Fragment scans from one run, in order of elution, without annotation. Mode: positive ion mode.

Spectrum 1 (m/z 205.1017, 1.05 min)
strong (>30%): 118.067 143.074 146.062 117.061 115.056 144.080
medium (5-30%): 130.066 142.067 170.063 91.054 132.081 159.092 116.060 119.070 188.073 147.067 155.063
weak (<5%): 145.081

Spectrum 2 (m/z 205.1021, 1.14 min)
strong (>30%): 118.067 143.074 146.062 144.081 117.061 115.057
medium (5-30%): 142.068 130.066 132.082 170.062 91.054 159.095 116.059 119.070 188.073 147.065
weak (<5%): 145.084 131.073

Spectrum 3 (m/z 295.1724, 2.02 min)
strong (>30%): 136.077 119.049 91.053
medium (5-30%): 137.081 92.056 118.068

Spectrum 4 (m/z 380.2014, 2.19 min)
strong (>30%): 272.138 315.181 375.182
medium (5-30%): 255.112 273.141 183.129 200.152 227.116 213.089 130.051 316.183 112.087 376.185 358.156 195.085
weak (<5%): 212.098 147.079 141.108

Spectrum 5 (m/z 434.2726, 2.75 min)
strong (>30%): 244.133 147.078
medium (5-30%): 129.104 297.197 216.138 315.204 227.109 263.140 245.134 369.252 353.222 256.169 254.154 428.290 130.053 198.127 197.133 341.256

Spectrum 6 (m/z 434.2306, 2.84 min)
strong (>30%): 263.141 110.073 129.104
medium (5-30%): 176.119 251.153 226.121 355.164 244.132 234.129 120.082 337.155 166.066 207.153 264.145 235.125 223.160 364.180 217.134

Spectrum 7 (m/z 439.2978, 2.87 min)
strong (>30%): 229.158 326.209
medium (5-30%): 327.213 183.151 230.160 211.146
weak (<5%): 126.056

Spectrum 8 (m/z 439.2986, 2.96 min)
strong (>30%): 229.158 326.210
medium (5-30%): 183.151 211.147 230.159 327.211
weak (<5%): 212.148

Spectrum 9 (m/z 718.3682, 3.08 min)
strong (>30%): 341.184 244.132
medium (5-30%): 342.186 203.124 245.133 231.119 155.117
weak (<5%): 120.081 217.134 404.162 147.079 227.105 488.248

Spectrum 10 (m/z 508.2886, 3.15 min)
strong (>30%): 229.158 337.222 244.167 136.076 183.152
medium (5-30%): 155.085 217.135 230.159 233.129 365.220 252.136 211.145 245.134 249.162 240.172 338.225 261.126 226.152

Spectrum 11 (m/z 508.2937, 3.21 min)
strong (>30%): 229.158 244.169 337.227 136.077 217.135 155.084
medium (5-30%): 183.154 230.159 365.221 252.137 249.162 245.136 233.131 240.174 261.127 338.231 226.158 129.104

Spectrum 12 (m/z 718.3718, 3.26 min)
strong (>30%): 341.185 244.133
medium (5-30%): 342.187 245.132 203.124 231.118
weak (<5%): 488.252 147.079 120.082 217.133 155.118

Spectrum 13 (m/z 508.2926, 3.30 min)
strong (>30%): 337.225 244.169 217.136 155.084 183.151 136.078 365.222 252.138
medium (5-30%): 261.127 245.140 233.132 240.174 338.230 120.082 147.115 366.223 484.296 304.696

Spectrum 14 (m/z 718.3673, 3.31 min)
strong (>30%): 341.186 244.132
medium (5-30%): 342.188 231.118 203.124 245.132
weak (<5%): 217.136 488.250 155.119 404.162 378.188

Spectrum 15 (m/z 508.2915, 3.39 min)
strong (>30%): 244.169 337.226 217.135 365.220 155.085 252.136 136.077 183.151 233.130
medium (5-30%): 261.126 338.231 245.143 240.175 226.158 120.081 484.289 304.694 366.221

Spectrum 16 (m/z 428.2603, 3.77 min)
strong (>30%): 298.179 397.246 199.112 263.141 197.131 296.199 171.117
medium (5-30%): 169.135 280.169 369.251 299.182 398.248 236.142 181.101 279.173 264.143 234.162 379.237

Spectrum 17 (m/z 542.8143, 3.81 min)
strong (>30%): 263.142 360.194
medium (5-30%): 197.130 230.117 296.199 264.144 169.135 361.198 298.179 331.163 280.169 199.109 119.081 213.092 297.202 313.155 397.245 120.083

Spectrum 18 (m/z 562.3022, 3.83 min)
strong (>30%): 263.142 226.157
medium (5-30%): 536.286 120.082 326.172 373.225 217.135 169.133 389.222 129.104 245.130 181.097 197.130 261.125 303.178 264.147 121.086 360.196

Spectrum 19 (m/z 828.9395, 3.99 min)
strong (>30%): 341.185 244.132
medium (5-30%): 226.123 342.185 434.206 526.269 395.231 673.341 406.209 323.175 209.094 115.089 296.166 263.146 531.252 245.132 436.257
weak (<5%): 198.128

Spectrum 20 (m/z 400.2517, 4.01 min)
strong (>30%): 214.132 249.103 221.108 197.106 169.109 215.131 311.183
medium (5-30%): 217.133 112.091 362.184 155.080 186.137 295.181 183.153

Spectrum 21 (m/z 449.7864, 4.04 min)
strong (>30%): 430.257 214.132
medium (5-30%): 413.229 431.259 169.111 197.105 183.150 311.188 441.226 112.088 155.084 217.135 157.111 414.236 142.097 231.174 294.161 156.095

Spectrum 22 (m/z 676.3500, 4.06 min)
strong (>30%): 263.141
medium (5-30%): 226.159 264.145 376.171 389.220 326.175 217.136 245.129 181.100 229.103 120.082 371.212 209.096 227.160 166.089
weak (<5%): 417.224 169.135 361.216

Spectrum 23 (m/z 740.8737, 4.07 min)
strong (>30%): 263.141
medium (5-30%): 217.135 226.158 233.101 185.093 264.145 245.127 326.173 714.383 261.093 197.129 389.223 167.083 360.196 209.095 715.377 181.097 633.341

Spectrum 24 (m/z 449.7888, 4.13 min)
strong (>30%): 430.255 413.229 214.131
medium (5-30%): 431.259 169.109 197.105 183.151 441.223 311.185 155.083 414.235 112.087 142.099 231.171 217.135 186.137 157.110 294.160

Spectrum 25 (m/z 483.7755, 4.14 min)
strong (>30%): 263.141 296.198 197.130 169.135 360.192
medium (5-30%): 310.140 395.266 381.216 409.207 264.143 393.253 367.268 292.131 396.267 140.071 297.203 382.216 294.183

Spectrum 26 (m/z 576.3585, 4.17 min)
strong (>30%): 404.725 390.731 342.206 231.171 405.228 183.150 391.233
medium (5-30%): 155.083 410.250 211.147 467.268 342.709 356.203 331.193 447.273 405.728 313.694 391.736

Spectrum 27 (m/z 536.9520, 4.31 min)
strong (>30%): 263.142 226.157 129.105
medium (5-30%): 240.137 245.133 217.135 169.135 389.193 120.082 136.078 197.132 264.149 326.174 371.189 258.148 181.123 376.170 247.143

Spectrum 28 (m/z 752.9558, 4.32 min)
strong (>30%): 360.195 263.142
medium (5-30%): 361.198 264.144 308.201
weak (<5%): 638.351 211.148 409.244 362.201 537.306 183.152

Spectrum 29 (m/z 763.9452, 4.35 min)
strong (>30%): 360.194 263.142
medium (5-30%): 361.198 183.151 707.402 707.897 264.144 211.147 382.176 708.403 308.203 409.246 527.804
weak (<5%): 195.117 537.300 245.120 197.130 213.125

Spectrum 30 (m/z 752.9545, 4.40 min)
strong (>30%): 360.194 263.142
medium (5-30%): 361.198 264.146
weak (<5%): 308.200 638.352 211.147 409.245 362.198

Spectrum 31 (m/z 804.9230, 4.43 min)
strong (>30%): 263.142
medium (5-30%): 226.157 389.194 264.145 217.137 209.093 240.137 169.133 129.106 313.185 215.125 326.173 374.167 245.129
weak (<5%): 166.090 588.305 633.326 361.208

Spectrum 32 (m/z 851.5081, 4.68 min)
strong (>30%): 437.204 409.210 231.173 338.136 169.135
medium (5-30%): 441.306 211.146 550.288 438.206 183.151 324.230 410.214 339.140 197.131 607.305 461.269 683.400 630.839

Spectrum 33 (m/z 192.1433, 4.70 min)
strong (>30%): 91.054 119.051
medium (5-30%): 192.141 118.067 92.056 120.053
weak (<5%): 109.067

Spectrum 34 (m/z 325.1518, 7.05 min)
strong (>30%): 195.083 167.088 223.078 205.069 178.079 179.086 233.063
medium (5-30%): 177.073 194.075 206.073 165.070 196.086 152.063 168.091 224.085 176.064 166.078 180.092

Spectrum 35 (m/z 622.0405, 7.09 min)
strong (>30%): 622.032
medium (5-30%): 540.009 477.989
weak (<5%): 475.998 558.018 455.991 413.978 393.972 299.165 331.956 289.947 415.981 267.950 351.965 395.963 290.930 329.967 311.953

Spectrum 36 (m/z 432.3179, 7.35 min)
strong (>30%): 386.306 218.121
medium (5-30%): 387.310 200.111 172.113 246.119 388.309 219.123 173.118

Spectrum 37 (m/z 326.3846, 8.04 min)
strong (>30%): 326.380
medium (5-30%): 186.224
weak (<5%): 187.228 184.207

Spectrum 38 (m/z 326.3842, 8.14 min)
strong (>30%): 326.380
medium (5-30%): 186.225
weak (<5%): 187.226

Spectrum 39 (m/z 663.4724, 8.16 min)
strong (>30%): 663.465
medium (5-30%): 523.472 524.466
weak (<5%): 521.449 268.265 425.220

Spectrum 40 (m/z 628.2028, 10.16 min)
strong (>30%): 355.070 299.064 285.011 223.065 225.046 356.072 359.029
medium (5-30%): 281.053 357.070 300.063 266.999 286.010 341.021 360.028 224.064 371.101 373.079 207.035

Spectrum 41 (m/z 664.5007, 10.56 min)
strong (>30%): 523.471 524.475
medium (5-30%): 299.260 268.268 521.455 95.086 525.480 109.102 300.268
weak (<5%): 522.453

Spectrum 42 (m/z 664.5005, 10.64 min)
strong (>30%): 523.475 524.478
medium (5-30%): 521.454 299.260 525.480 268.264 269.267

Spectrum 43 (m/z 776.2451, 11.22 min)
strong (>30%): 355.070 359.028 299.062 285.011
medium (5-30%): 356.068 223.065 225.046 281.052 371.098 360.029 357.068 429.088 267.001 341.020 300.065 297.086 373.085 430.086

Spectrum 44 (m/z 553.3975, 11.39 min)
strong (>30%): 313.181
medium (5-30%): 314.185 263.201 315.182

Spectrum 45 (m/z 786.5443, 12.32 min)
strong (>30%): 124.089 551.328 495.266 607.388
medium (5-30%): 123.092 608.394 552.331 125.086 439.206 496.266 664.454 663.449 440.204
weak (<5%): 383.139 497.277 122.097 609.394

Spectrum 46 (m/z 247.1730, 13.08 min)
strong (>30%): 124.088 148.089
medium (5-30%): 165.113 107.061 125.091
weak (<5%): 189.115

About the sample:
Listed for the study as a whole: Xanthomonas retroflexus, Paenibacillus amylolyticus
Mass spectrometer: microTOF LC
Medium: 50% tryptic soy agar
Time: 48 h
Extract: pooled methanol, butanol and ethyl acetate
Data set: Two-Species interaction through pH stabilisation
